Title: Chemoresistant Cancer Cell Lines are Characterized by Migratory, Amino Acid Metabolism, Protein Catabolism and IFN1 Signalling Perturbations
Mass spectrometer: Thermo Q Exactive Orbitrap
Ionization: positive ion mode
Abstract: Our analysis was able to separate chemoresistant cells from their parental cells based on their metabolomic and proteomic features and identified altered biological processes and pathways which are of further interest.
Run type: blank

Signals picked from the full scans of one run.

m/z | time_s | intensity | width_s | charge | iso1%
296.9359 | 885 | 6.6e5 | 4 | - | -
780.8231 | 886 | 1.1e6 | 11 | - | -
959.7568 | 886 | 8.2e5 | 7 | - | -
665.8215 | 886 | 8.0e5 | 6 | - | -
424.8932 | 886 | 5.1e5 | 12 | - | -
1251.7240 | 887 | 8.6e5 | 21 | - | -
114.5308 | 887 | 5.6e5 | 39 | - | -
1221.2234 | 888 | 8.1e5 | 6 | - | -
146.9333 | 888 | 4.4e5 | 9 | - | -
88.9789 | 889 | 1.1e6 | 14 | - | -
98.3106 | 889 | 9.5e5 | 19 | - | -
145.0267 | 889 | 8.5e5 | 45 | - | -
623.8276 | 889 | 6.3e5 | 33 | - | -
95.8678 | 889 | 6.1e5 | 16 | - | -
548.8214 | 890 | 6.7e5 | 24 | - | -
509.8496 | 890 | 4.7e5 | 8 | - | -
707.8117 | 891 | 9.7e5 | 28 | - | -
404.7341 | 891 | 9.7e5 | 62 | - | -
253.9318 | 891 | 8.9e5 | 29 | - | -
696.8157 | 891 | 8.7e5 | 32 | - | -
173.0784 | 891 | 6.9e5 | 10 | - | -
464.9172 | 891 | 6.9e5 | 11 | - | -
217.1049 | 891 | 3.9e5 | 10 | - | -
812.3048 | 892 | 8.7e5 | 16 | - | -
402.9098 | 892 | 6.5e5 | 7 | - | -
404.8870 | 893 | 9.7e5 | 22 | - | -
296.9040 | 893 | 8.0e5 | 7 | - | -
1034.7228 | 893 | 7.3e5 | 9 | - | -
168.9313 | 893 | 7.3e5 | 30 | - | -
92.0583 | 893 | 5.8e5 | 53 | - | -
120.9823 | 893 | 4.1e5 | 6 | - | -
144.9667 | 894 | 1.2e6 | 5 | - | -
318.8849 | 894 | 8.0e5 | 13 | - | -
446.8152 | 894 | 7.7e5 | 14 | - | -
770.8143 | 894 | 7.6e5 | 13 | - | -
88.9786 | 894 | 1.1e6 | 10 | - | -
86.5364 | 894 | 9.3e5 | 50 | - | -
123.8623 | 894 | 5.9e5 | 31 | - | -
1148.2330 | 895 | 9.4e5 | 23 | - | -
402.8543 | 895 | 6.3e5 | 10 | - | -
656.8328 | 895 | 6.2e5 | 10 | - | -
740.8166 | 895 | 5.6e5 | 15 | - | -
1001.7473 | 896 | 9.2e5 | 34 | - | -
696.8121 | 896 | 8.0e5 | 9 | - | -
778.9025 | 896 | 6.8e5 | 6 | - | -
665.8210 | 897 | 8.5e5 | 6 | - | -
1211.7069 | 897 | 6.5e5 | 14 | - | -
95.8677 | 897 | 5.6e5 | 5 | - | -
91.4212 | 897 | 4.3e5 | 12 | - | -
128.9906 | 898 | 1.2e6 | 45 | - | -
917.7666 | 898 | 8.8e5 | 10 | - | -
144.9389 | 898 | 5.3e5 | 5 | - | -
213.9396 | 898 | 5.3e5 | 9 | - | -
694.9103 | 899 | 6.8e5 | 7 | - | -
442.8752 | 899 | 3.5e5 | 8 | - | -
791.7921 | 900 | 1.1e6 | 23 | - | -
612.8327 | 900 | 8.3e5 | 14 | - | -
706.8392 | 900 | 7.5e5 | 8 | - | -
1159.7261 | 900 | 7.5e5 | 15 | - | -
296.9359 | 900 | 7.1e5 | 13 | - | -
610.9166 | 900 | 7.1e5 | 26 | - | -
356.2788 | 900 | 5.8e5 | 20 | - | -
780.8083 | 901 | 1.2e6 | 19 | - | -
147.0011 | 901 | 8.3e5 | 5 | - | -
168.9182 | 901 | 6.6e5 | 6 | - | -
1042.2699 | 901 | 6.2e5 | 24 | - | -
686.8313 | 901 | 4.7e5 | 8 | - | -
633.3488 | 902 | 8.8e5 | 13 | - | -
363.2447 | 903 | 1.0e6 | 31 | - | -
1022.2592 | 903 | 7.5e5 | 9 | - | -
664.8501 | 903 | 5.9e5 | 12 | - | -
728.8238 | 903 | 5.9e5 | 11 | - | -
146.9611 | 903 | 9.0e5 | 5 | - | -
1169.7068 | 903 | 8.3e5 | 8 | - | -
234.8792 | 903 | 5.2e5 | 7 | - | -
88.9790 | 904 | 1.2e6 | 12 | - | -
748.8304 | 904 | 1.0e6 | 9 | - | -
1034.7235 | 904 | 7.6e5 | 7 | - | -
238.9150 | 904 | 6.8e5 | 22 | - | -
778.9027 | 904 | 6.8e5 | 13 | - | -
991.7634 | 904 | 6.6e5 | 5 | - | -
173.0785 | 904 | 5.9e5 | 10 | - | -
233.9274 | 904 | 5.7e5 | 11 | - | -
98.3105 | 905 | 9.8e5 | 17 | - | -
812.3040 | 905 | 9.4e5 | 16 | - | -
581.8390 | 905 | 8.7e5 | 28 | - | -
1190.7247 | 905 | 7.9e5 | 15 | - | -
213.9395 | 905 | 6.4e5 | 12 | - | -
686.3319 | 907 | 8.0e5 | 14 | - | -
896.7880 | 907 | 7.2e5 | 11 | - | -
1095.7508 | 908 | 1.1e6 | 14 | - | -
253.9321 | 908 | 8.3e5 | 8 | - | -
764.7374 | 908 | 8.2e5 | 8 | - | -
464.8579 | 908 | 7.1e5 | 36 | - | -
1201.2154 | 908 | 5.4e5 | 10 | - | -
145.0055 | 909 | 1.3e6 | 5 | - | -
86.5365 | 909 | 1.1e6 | 17 | - | -
442.8759 | 909 | 3.2e5 | 12 | - | -
93.6448 | 910 | 5.0e5 | 10 | - | -
146.9580 | 911 | 9.1e5 | 8 | - | -
694.7851 | 911 | 6.9e5 | 37 | - | -
677.8145 | 912 | 9.1e5 | 18 | - | -
820.8223 | 912 | 8.0e5 | 8 | - | -
874.8041 | 913 | 1.2e6 | 29 | - | -
1251.7208 | 913 | 9.7e5 | 6 | - | -
509.8508 | 913 | 6.5e5 | 7 | - | -
105.1993 | 913 | 6.4e5 | 44 | - | -
413.8602 | 913 | 1.1e6 | 10 | - | -
1127.7203 | 913 | 1.0e6 | 18 | - | -
466.8436 | 913 | 9.6e5 | 8 | - | -
1054.7561 | 913 | 9.1e5 | 37 | - | -
1075.7443 | 913 | 7.9e5 | 18 | - | -
644.3395 | 913 | 6.6e5 | 9 | - | -
91.4214 | 913 | 5.4e5 | 11 | - | -
86.5366 | 914 | 1.1e6 | 9 | - | -
770.8141 | 914 | 6.7e5 | 17 | - | -
323.8497 | 914 | 4.9e5 | 14 | - | -
948.7828 | 915 | 1.1e6 | 7 | - | -
325.8489 | 915 | 8.5e5 | 14 | - | -
100.7531 | 915 | 3.4e5 | 7 | - | -
144.9667 | 916 | 1.1e6 | 12 | - | -
1148.7359 | 916 | 7.5e5 | 12 | - | -
464.9171 | 916 | 7.0e5 | 6 | - | -
570.8022 | 916 | 6.9e5 | 24 | - | -
122.0814 | 916 | 5.6e5 | 11 | - | -
158.1653 | 916 | 5.5e5 | 5 | - | -
402.8545 | 917 | 5.7e5 | 5 | - | -
1042.2677 | 918 | 9.3e5 | 7 | - | -
105.9569 | 918 | 5.0e5 | 15 | - | -
675.3400 | 919 | 1.3e6 | 20 | - | -
896.2854 | 919 | 1.1e6 | 27 | - | -
916.7958 | 919 | 1.0e6 | 46 | - | -
748.8324 | 919 | 9.1e5 | 10 | - | -
173.0787 | 920 | 5.3e5 | 5 | - | -
1085.7297 | 921 | 1.1e6 | 13 | - | -
656.8345 | 921 | 8.8e5 | 14 | - | -
938.7779 | 921 | 8.0e5 | 7 | - | -
448.8511 | 921 | 7.5e5 | 24 | - | -
296.9359 | 921 | 7.5e5 | 17 | - | -
363.2444 | 921 | 6.9e5 | 14 | - | -
664.8507 | 921 | 6.7e5 | 18 | - | -
281.8200 | 921 | 5.1e5 | 9 | - | -
1273.7073 | 922 | 1.2e6 | 10 | - | -
959.7572 | 922 | 1.1e6 | 16 | - | -
86.5361 | 922 | 1.0e6 | 7 | - | -
145.0011 | 923 | 1.3e6 | 27 | - | -
820.8203 | 923 | 8.2e5 | 8 | - | -
509.8499 | 923 | 8.0e5 | 14 | - | -
444.9063 | 923 | 7.2e5 | 33 | - | -
132.1020 | 923 | 7.0e5 | 10 | - | -
742.7573 | 923 | 6.8e5 | 14 | - | -
949.2687 | 923 | 5.7e5 | 6 | - | -
980.7662 | 924 | 1.3e6 | 5 | - | -
1243.7068 | 924 | 1.2e6 | 16 | - | -
812.8046 | 924 | 9.5e5 | 16 | - | -
548.8214 | 924 | 7.6e5 | 33 | - | -
677.8140 | 924 | 7.1e5 | 8 | - | -
686.3309 | 925 | 1.1e6 | 50 | - | -
425.8681 | 925 | 1.0e6 | 75 | - | -
114.5309 | 925 | 8.9e5 | 108 | - | -
103.9589 | 925 | 6.3e5 | 11 | - | -
146.9595 | 926 | 6.5e5 | 16 | - | -
854.7979 | 927 | 9.9e5 | 8 | - | -
1043.7404 | 927 | 9.8e5 | 40 | - | -
610.9165 | 927 | 7.5e5 | 40 | - | -
171.1130 | 927 | 5.3e5 | 5 | - | -
1179.7341 | 928 | 1.3e6 | 14 | - | -
1064.7496 | 928 | 7.1e5 | 10 | - | -
404.7341 | 928 | 6.8e5 | 14 | - | -
145.0283 | 928 | 6.6e5 | 33 | - | -
1117.2329 | 928 | 6.4e5 | 6 | - | -
238.9148 | 928 | 5.3e5 | 16 | - | -
95.0605 | 928 | 5.0e5 | 34 | - | -
442.8760 | 928 | 4.3e5 | 10 | - | -
212.0329 | 929 | 1.1e6 | 18 | - | -
488.8704 | 929 | 1.1e6 | 110 | - | -
958.7875 | 929 | 1.0e6 | 22 | - | -
194.1176 | 929 | 8.0e5 | 19 | - | -
192.1384 | 929 | 5.3e5 | 9 | - | -
907.7785 | 931 | 1.2e6 | 71 | - | -
1095.7507 | 931 | 9.3e5 | 12 | - | -
446.8159 | 931 | 6.8e5 | 10 | - | -
342.8864 | 932 | 1.1e6 | 110 | - | -
826.7396 | 932 | 9.6e5 | 63 | - | -
1168.2449 | 932 | 9.5e5 | 9 | - | -
234.8936 | 932 | 8.5e5 | 31 | - | -
623.8287 | 932 | 1.1e6 | 7 | - | -
980.7683 | 932 | 1.0e6 | 6 | - | -
131.9616 | 932 | 6.3e5 | 12 | - | -
791.7923 | 933 | 1.2e6 | 10 | - | -
209.9726 | 933 | 9.9e5 | 20 | - | -
158.1653 | 933 | 8.9e5 | 29 | - | -
938.7794 | 933 | 8.4e5 | 5 | - | -
325.8487 | 934 | 5.4e5 | 14 | - | -
1042.7703 | 935 | 7.8e5 | 5 | - | -
168.9738 | 935 | 5.3e5 | 17 | - | -
95.8677 | 936 | 7.3e5 | 14 | - | -
553.8157 | 936 | 6.9e5 | 9 | - | -
91.4212 | 936 | 5.5e5 | 7 | - | -
102.9741 | 936 | 5.1e5 | 5 | - | -
